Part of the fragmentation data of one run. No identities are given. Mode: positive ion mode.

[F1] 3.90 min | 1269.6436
large (above 20% of base peak) | 1269.6481
small (below 20%) | 171.2091 201.1359 251.0974 330.2125 442.3367 449.0727 491.2268 516.2900 588.3027 644.0197 646.2998 646.8182 652.1675 686.2553 687.6777 695.7556 699.8884 720.2400 753.1899 754.2760 763.2510 767.7226 778.0186 825.8989 832.2066 839.5979 849.1871 929.6663 1012.0358 1226.6416 1227.6461 1228.6619 1252.6448 1253.6139 1254.6450

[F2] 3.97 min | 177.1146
large (above 20% of base peak) | 101.0023 116.0040 125.0103
small (below 20%) | 90.0477 91.0562 91.9710 98.1138 98.9897 102.9834 107.0002 107.9922 108.0250 108.1362 108.9926 109.9839 111.9881 116.0766 117.0033 117.9976 118.0468 119.0002 120.0001 121.0004 122.0393 126.0098 127.0041 129.0053 137.0201 148.0830 156.9623 160.9297 165.0078

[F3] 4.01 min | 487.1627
large (above 20% of base peak) | 79.0218
small (below 20%) | 51.9157 80.0254 81.0167 99.0950 111.0903 113.1087 151.0851 158.0376 161.0582 162.0767 169.0968 231.0995 245.1211 250.0777 273.1194 278.1692 299.1194 302.0631 303.0689 316.1080 317.1346 319.1503 329.1309 344.1465 345.1352 351.1094 363.1412 375.9628 383.0770 409.1434 427.1571 428.2638 431.1327 431.2025 432.1194

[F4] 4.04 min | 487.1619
large (above 20% of base peak) | 79.0212 86.0617 134.9774 140.9618 149.0669 151.0830 154.9861 155.1247 157.1317 163.0018 169.0997 175.0069 189.0896 192.1187 196.9765 209.0786 221.1012 231.9071 286.8834 297.1476 297.9858 303.8481 308.1385 322.1737 330.7690 344.1429 360.0007 369.0003 377.1433 410.0965 414.9862 423.8328 429.1531 429.7343 430.8477 431.1295

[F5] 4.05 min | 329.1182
large (above 20% of base peak) | 149.0709 254.1286 282.1234
small (below 20%) | 93.0726 119.0582 120.0804 121.0888 136.0749 138.0970 147.0568 150.0743 154.9836 162.0777 177.0642 182.0630 189.0697 211.1073 223.1158 239.1078 252.1115 253.1209 255.1315 264.1122 266.0907 266.1290 267.0996 267.1337 268.1429 278.1261 279.1340 280.1067 283.1248 296.1384 297.1464 298.1501 299.1230

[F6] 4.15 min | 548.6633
large (above 20% of base peak) | 114.0367 116.0720 122.0605 160.0420 217.0618 275.0637 311.0980 349.0844
small (below 20%) | 95.0516 115.0403 123.0613 128.0543 134.0582 142.0331 146.0605 151.0394 161.0468 162.1451 179.0785 189.0648 190.0535 201.0660 207.0819 218.0611 219.0660 231.0714 257.0551 303.0829 339.0927 339.2396 343.0600 345.0524 351.0815 387.1462 414.1404 546.3997

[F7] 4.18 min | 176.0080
large (above 20% of base peak) | 107.0002 108.9938 116.0052 117.0038 118.0000 125.0101
small (below 20%) | 91.9749 98.9803 99.9876 101.0060 101.0619 101.9833 107.9896 109.9902 112.1313 116.9694 117.8763 118.9948 120.9414 121.0048 126.0122 129.0082 129.0709 130.0053 134.0184 134.9751 137.0036 146.0076 158.9587

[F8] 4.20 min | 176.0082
large (above 20% of base peak) | 101.0042 107.0014 107.9888 116.0055 117.0020 125.0107
small (below 20%) | 70.8952 82.9696 94.8549 96.0572 99.0060 99.9828 105.9765 108.9940 109.0706 116.9715 117.1393 117.8979 117.9993 118.9471 126.0086 127.0117 129.0099 130.0733 131.0455 131.0751 145.0938 146.0041 147.0037 152.9240 152.9929 156.9591 160.9424

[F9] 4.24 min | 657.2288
large (above 20% of base peak) | 182.0622 328.1095 329.1137 330.1267 331.1309
small (below 20%) | 132.9870 150.0897 150.1222 180.0447 181.0464 183.0675 184.0570 193.1286 236.0610 282.1200 283.1258 285.1118 294.1173 295.1306 296.1392 297.1478 298.1543 323.1058 329.9489 331.1679 332.1249 343.0656 361.0729 362.1000 404.4320 450.9748 454.9603 466.8117 470.1118 528.2719 602.0471

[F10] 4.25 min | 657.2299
large (above 20% of base peak) | 182.0625 328.1122 329.1151 330.1257 331.1294
small (below 20%) | 84.8837 101.0020 120.0780 142.0331 149.0697 150.0882 168.1011 181.9758 184.0655 186.9382 207.0860 227.8024 267.1049 291.1691 294.1209 295.1312 296.1353 297.1523 313.0846 332.1302 333.1353 402.1407 439.1778 441.0128 459.3300 492.5147 528.1899 529.1086 535.8013 543.1983 654.4242

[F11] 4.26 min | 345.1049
large (above 20% of base peak) | 120.0816 142.9478 149.0702 190.9413 252.1079 254.1274 266.0922 280.1063 281.1136 282.1197 296.1380 297.1462
small (below 20%) | 105.0719 121.0618 121.1028 144.9574 147.0546 152.1115 161.8896 162.0830 181.0759 194.0857 206.9573 222.1017 230.9605 236.9706 237.0905 249.0445 252.0751 253.1209 256.1154 267.0948 267.1439 280.1475 283.1233 284.1226

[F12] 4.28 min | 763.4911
large (above 20% of base peak) | 113.0591 434.3074 587.3903 605.3992 606.4030 763.4939
small (below 20%) | 83.0477 84.0615 113.0172 115.0737 121.0814 127.0749 139.0261 172.0966 173.0976 174.1461 282.2023 297.1561 346.0065 349.0490 398.2925 399.3021 416.3040 420.2758 432.2958 434.2050 435.3107 437.3132 463.1637 588.3923 592.4053 603.4053 607.4050 608.4326 667.0813 745.9570

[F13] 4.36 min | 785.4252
large (above 20% of base peak) | 375.2058 376.2074 393.2164
small (below 20%) | 103.0238 109.0649 145.1016 173.1327 174.1356 188.0702 188.1419 203.0814 204.0842 253.1079 377.2127 393.2914 394.2191 395.2253 415.1938 644.0043

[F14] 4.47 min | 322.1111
large (above 20% of base peak) | 84.9589 136.0786 149.0714 162.9703 166.9700 180.9827 181.9860 198.9990 240.1089 254.1312 268.1078 269.1101 282.1216 283.1295 296.1390 297.1454
small (below 20%) | 106.0638 110.0340 121.0902 125.0642 134.0437 146.0100 148.0726 150.1027 153.8942 164.9714 186.9335 192.9629 219.1165 252.1106 266.1276 267.1056 267.1480 270.1153 280.1090 292.9084

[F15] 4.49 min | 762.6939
large (above 20% of base peak) | 133.0833 240.1013 323.1749 335.1462 336.9579 364.9534 464.2525 618.7635 644.3016 717.6688
small (below 20%) | 122.0947 144.0753 210.1152 214.0799 221.1334 273.9403 282.0808 297.1417 307.1700 307.1966 309.9457 359.2582 381.2080 393.2984 420.0109 429.8086 449.0054 455.2150 459.4022 502.1790 584.2690 619.7729 634.3107 697.9073 745.6598 759.3953

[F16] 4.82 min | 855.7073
large (above 20% of base peak) | 731.6892 777.6942
small (below 20%) | 323.9624 350.9733 379.9531 380.9550 464.8459 576.7635 591.7500 604.7828 605.7834 633.7623 634.7670 718.6553 732.6906 733.6928 760.6660 778.6953

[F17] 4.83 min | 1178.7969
large (above 20% of base peak) | 160.0428 243.0764
small (below 20%) | 95.0836 114.0386 128.0543 130.0702 144.0432 161.0454 162.0393 172.0743 173.0809 186.0558 188.0687 189.0615 199.0930 215.0826 244.0800 245.0836 323.1824 374.1186 379.9564 402.1115 402.2084 403.1126 464.8530 527.2399 604.7868 633.1542 633.7642 718.6405 718.6796 731.6870 731.8229 732.6901 777.6902 778.6932

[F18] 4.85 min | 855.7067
large (above 20% of base peak) | 731.6877 777.6934
small (below 20%) | 224.0694 323.9629 335.9628 350.9747 379.9523 380.9583 450.8634 478.8586 506.8505 576.7646 577.7615 591.7534 604.7808 605.7916 633.7615 634.7643 718.6572 719.6549 732.6900 733.6874 760.6675 778.6960 779.7101

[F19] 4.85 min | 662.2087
large (above 20% of base peak) | 149.0715 182.0630 282.1238 297.1461
small (below 20%) | 121.0872 133.0880 134.0471 136.0742 137.0792 147.0533 150.0758 151.0772 151.0988 162.0785 183.0676 184.0592 239.1152 266.1285 267.1363 268.1432 278.1262 279.1374 280.1389 282.2203 283.1249 284.1303 296.1408 298.1497 299.1285 299.1516 328.1107 329.1125 330.1208 330.1283 362.0961 662.2094

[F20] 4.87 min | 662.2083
large (above 20% of base peak) | 149.0712 182.0633 282.1234 297.1467 298.1491
small (below 20%) | 97.0658 120.0809 121.0880 122.0912 136.0754 150.0745 151.0979 162.0777 183.0684 184.0583 239.1169 240.1160 254.1279 257.1238 266.1259 267.1354 268.1425 278.1222 279.1363 280.1369 282.2210 283.1267 284.1299 296.1402 299.1233 299.1479 321.2075 328.1098 329.1188 362.0986 662.2080

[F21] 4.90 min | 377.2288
large (above 20% of base peak) | 122.0975 377.2279
small (below 20%) | 66.0141 84.0795 90.0574 99.1009 100.1108 106.0666 107.0722 142.0615 154.0643 156.1415 160.0835 167.0751 173.0976 177.0827 184.0778 185.0916 200.1025 206.1143 211.1016 212.0877 217.0818 242.1906 246.0108 256.0579 259.1208 262.1215 266.1277 274.1093 331.1054 332.1661 347.1906 353.1575 359.2196 374.2611

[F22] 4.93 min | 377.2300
large (above 20% of base peak) | 377.2268
small (below 20%) | 95.0855 96.0845 98.0991 108.0743 120.0772 122.0934 130.0643 133.0604 140.9949 146.0605 148.0783 158.0877 165.0718 182.2306 184.0778 204.0220 206.0830 206.1544 210.1093 213.0645 213.1052 214.0856 218.0936 225.1040 232.9559 241.0072 275.1142 277.0730 278.1296 288.1173 311.1540 328.1028 335.0893 338.1092 361.2014

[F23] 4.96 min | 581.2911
large (above 20% of base peak) | 187.0867 581.2910
small (below 20%) | 90.9786 122.0983 132.9871 133.0994 135.0768 151.1152 154.9342 159.1055 167.0162 171.0559 188.0901 194.0137 213.1633 267.0367 281.0548 282.0656 284.1401 298.1578 299.1540 324.6623 328.1101 330.1731 340.2144 343.2351 350.8305 354.2832 374.3037 378.2305 397.2206 399.1999 411.2055 412.2051 530.3577 570.3322

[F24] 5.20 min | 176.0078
large (above 20% of base peak) | 106.9994 116.0055 125.0102
small (below 20%) | 82.9689 96.9008 97.9989 100.8622 100.9401 100.9999 107.9868 108.9906 109.9886 110.9869 117.0048 118.0002 118.9754 118.9971 119.9205 120.0076 122.9436 126.0043 127.0082 128.0004 129.0061 134.9660 134.9845 143.9229 149.9859 152.9905 154.9640 155.9441

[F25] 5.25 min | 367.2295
large (above 20% of base peak) | 97.0634 109.0640 289.2161
small (below 20%) | 78.9524 81.0183 93.0686 95.0882 98.0683 100.1168 105.0707 111.0854 119.0837 123.0799 131.0865 145.0980 147.1146 157.1019 159.1226 159.1693 173.1323 176.1449 189.1635 199.1437 204.0731 211.1421 215.0598 219.1737 229.0130 232.9331 253.1937 254.1955 271.2047 285.2092 287.1260 290.2182 291.2307

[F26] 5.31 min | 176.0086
large (above 20% of base peak) | 106.9997 116.0052 125.0115
small (below 20%) | 78.9859 92.0244 97.9935 99.9881 100.9359 101.0020 107.9917 108.9922 109.9912 117.0015 117.0575 118.0008 118.9470 118.9900 119.9197 122.0831 123.0647 125.9104 126.0108 129.0078 130.0664 134.9769 137.0312 137.9358 146.0027 152.9903 157.9801 161.9451

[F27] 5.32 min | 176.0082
large (above 20% of base peak) | 116.0050 125.0115
small (below 20%) | 67.9568 89.9763 97.9910 100.9812 101.0043 102.9556 106.9968 107.0393 107.9944 108.1053 108.9908 109.9840 113.8748 115.8391 115.9611 116.0467 116.8791 116.9999 117.9997 118.9471 118.9957 119.9204 119.9934 120.1493 122.1227 123.9109 126.0089 126.9521 129.0067 132.0008 146.0094

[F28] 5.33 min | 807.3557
large (above 20% of base peak) | 122.0958 136.1132 192.1016 240.1036 274.1071 323.1739 555.1951 557.2034 676.2880
small (below 20%) | 106.0666 106.9386 107.0753 121.0867 123.0987 214.0857 227.1457 280.1257 282.0908 291.1526 324.1741 347.1723 350.1084 395.1668 485.1919 497.1901 582.2913 644.2643 658.2739 659.2711 668.2485 677.2844 678.3023 686.2714 687.2905 736.3023 791.3621

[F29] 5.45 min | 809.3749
large (above 20% of base peak) | 122.0949 214.0808 323.1714 557.2112 676.2794 678.3029 776.3120
small (below 20%) | 93.0725 124.1123 187.1475 202.0842 203.1258 240.1013 274.1227 291.1543 323.2274 384.0913 451.2325 495.1829 502.0411 504.2064 526.1814 530.2156 558.2072 596.2259 604.2570 628.2614 656.2532 677.1312 680.3267 684.6788 688.2783 693.0373 726.2925 748.3226 806.3573

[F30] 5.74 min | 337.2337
large (above 20% of base peak) | 101.9491 179.9645 197.9752 337.2338
small (below 20%) | 88.0614 89.9424 91.9577 97.9506 101.9673 102.9463 119.9625 127.0358 129.0524 134.9571 137.9360 142.0568 150.9515 152.9536 154.9639 161.9554 166.1233 170.1030 177.9675 178.9074 178.9450 196.9197 212.1139 215.9826 216.8799 218.8753 234.1651 239.0177 245.2041 253.1082 276.8746 278.0931

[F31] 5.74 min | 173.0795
large (above 20% of base peak) | 97.9978 116.0055 116.9888
small (below 20%) | 93.0399 98.9111 106.9982 107.9895 110.9954 118.9623 125.0106 128.0633 129.0122 137.9243 138.9511 145.0556 145.9352 154.9664 155.9380 171.0428

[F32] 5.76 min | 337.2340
large (above 20% of base peak) | 101.9511 152.9511 179.9646 197.9748 337.2344
small (below 20%) | 87.9439 118.9428 127.0354 129.0506 134.9565 135.9585 136.9500 140.9336 151.9423 159.0042 161.1052 178.9092 178.9485 180.9341 182.9439 196.9532 198.9177 200.9162 212.9514 215.9859 216.9326 220.1388 223.0774 225.0264 231.9618 236.0824 253.0639 257.9727 278.0790 279.0886 319.2263

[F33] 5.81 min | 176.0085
large (above 20% of base peak) | 107.0004 116.0055 125.0101
small (below 20%) | 90.9842 91.9711 97.9939 98.9961 99.9955 101.0041 103.9258 107.9900 108.9027 108.9955 109.9819 110.0466 113.0976 116.1024 116.9071 117.0017 117.0382 117.9988 118.9441 118.9883 119.9901 123.9972 126.0093 127.0037 134.0138 134.9791 136.9129 137.9219

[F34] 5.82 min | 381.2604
large (above 20% of base peak) | 171.0623 173.0777 381.2578
small (below 20%) | 95.0855 120.9567 134.9785 136.9723 145.0172 145.1058 159.1192 160.9929 170.1315 171.0038 179.0352 183.1550 194.0635 196.0737 224.0879 225.0622 234.2807 235.0999 240.1839 255.0986 262.0927 264.1219 265.1266 267.1373 276.1274 290.1343 291.1927 303.1903 307.1667 308.1325 310.1353 334.1617 364.0596

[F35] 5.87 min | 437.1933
large (above 20% of base peak) | 152.9478 437.1935
small (below 20%) | 127.0800 134.9613 137.9289 150.9539 153.9509 154.1385 154.9432 155.9326 170.9554 183.9630 192.9491 194.9868 195.0701 208.1343 229.0673 233.9127 234.9841 241.0813 242.9864 246.9244 247.9333 265.9462 270.0402 288.9953 296.0161 300.1932 300.2311 316.8899 345.0544 351.9595 353.9651 391.9684 402.9862 421.1934

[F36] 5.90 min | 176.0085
large (above 20% of base peak) | 106.9996 108.9949 116.0049 125.0097
small (below 20%) | 71.9064 95.0797 97.9931 101.0026 101.9893 102.9492 107.9884 109.0167 109.9851 111.1064 111.9945 117.0052 118.0003 118.9515 118.9883 119.9139 120.9392 123.8467 126.0086 127.0059 129.0009 129.0663 137.9336 139.9911 147.0086 149.9639 151.9055 152.9880

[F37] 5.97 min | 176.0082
large (above 20% of base peak) | 108.9933 116.0053 125.0107 126.0094
small (below 20%) | 68.9932 90.9842 91.9787 93.0015 97.9944 98.9822 99.9873 100.0174 107.0018 107.0475 107.9965 116.0381 116.9759 116.9978 117.9984 118.9479 118.9947 119.9243 120.0020 120.8649 128.0048 129.0031 134.9197 134.9382 134.9797 146.0009 152.9265 152.9913 156.9626

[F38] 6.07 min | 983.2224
large (above 20% of base peak) | 473.1289 474.1304 475.1258
small (below 20%) | 123.1199 168.0454 190.0660 260.8326 265.1461 275.2033 340.1850 354.9083 387.1384 389.6811 394.1597 449.3806 455.1555 469.0867 471.3542 472.9049 473.0259 473.2909 474.2209 474.7648 475.5023 476.1267 477.1229 487.0109 539.1101 557.0554 561.2202 637.1271 640.7048 665.6702 694.7811 916.2234 980.2893

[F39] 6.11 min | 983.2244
large (above 20% of base peak) | 473.1289 474.1290 475.1266 476.1295
small (below 20%) | 99.0416 122.0942 129.0732 151.1299 152.1286 164.1180 173.0794 183.0687 232.0193 248.2047 311.1303 335.1439 366.3238 385.0604 416.8758 419.1234 455.9957 466.2322 469.0566 471.3412 473.1953 475.0602 477.1210 509.1932 516.8342 580.6951 591.0016 625.4097 712.0051 809.3525 810.3596 921.4107

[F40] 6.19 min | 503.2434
large (above 20% of base peak) | 147.0789 158.0677 159.0805 171.0818 173.0946 183.0784 185.0958 187.0771 197.1345 207.1180 211.1088 213.1271 223.1143 225.1252 235.1136 236.1194 237.1237 241.1175 249.1250 251.1041 261.1245 263.1400 265.1572 267.1377 275.1422 277.1221 279.1393 281.1533 293.1544 303.1395 304.1396 311.1652 321.1481 339.1579 340.1582 381.1630

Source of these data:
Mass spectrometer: maXis
Preparation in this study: 137 standards mixed equimolar at 10 uM, diluted 1:10 to 100 pM, injected in triplicate with washes; Bruker maXis, positive mode.
Sample: material: 137 standards mixture; method: maXis, positive mode; run type: standard; dose: 5uM
Data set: 137 Standards maXis No Background Positive
Keywords: 137 Standards, Calibration Curve
Repository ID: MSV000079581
